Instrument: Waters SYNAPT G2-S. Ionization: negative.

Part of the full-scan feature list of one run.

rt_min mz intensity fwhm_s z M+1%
7.47 322.046 2.3e2 19 - -
7.49 351.052 6.0e2 10 - -
7.49 395.204 4.8e2 11 - -
7.49 611.137 3.7e2 15 - -
7.49 384.183 2.8e2 5 - -
7.49 280.971 2.3e2 8 - -
7.51 257.174 8.3e2 4 - -
7.51 214.051 6.7e2 4 - -
7.51 130.966 6.6e2 78 - -
7.51 293.176 4.4e2 7 - -
7.51 376.995 2.6e2 8 - -
7.51 295.128 2.2e2 9 - -
7.54 541.024 5.6e2 37 - -
7.54 200.994 5.5e2 42 - -
7.54 265.142 3.1e2 9 - -
7.54 296.095 2.8e2 10 - -
7.55 351.179 1.8e3 6 1 19
7.55 205.978 5.7e2 11 - -
7.55 378.008 3.1e2 18 - -
7.55 173.997 3.0e2 35 - -
7.55 209.119 2.5e2 7 - -
7.55 527.034 2.1e2 17 - -
7.57 293.138 1.1e3 20 - -
7.57 253.017 7.7e2 9 - -
7.57 173.060 6.4e2 10 - -
7.57 379.010 5.2e2 8 - -
7.57 215.001 3.9e2 79 - -
7.57 335.186 3.7e2 10 - -
7.57 299.055 2.2e2 6 - -
7.57 313.236 2.1e2 7 - -
7.59 303.124 5.4e2 13 - -
7.59 398.122 3.8e2 6 - -
7.59 323.021 3.4e2 13 - -
7.59 241.145 3.3e2 8 - -
7.60 309.169 5.5e2 10 - -
7.60 187.097 3.4e2 23 - -
7.62 283.060 2.8e3 8 1 22
7.62 268.036 5.5e2 9 - -
7.62 315.253 4.8e2 4 - -
7.62 351.016 4.3e2 10 - -
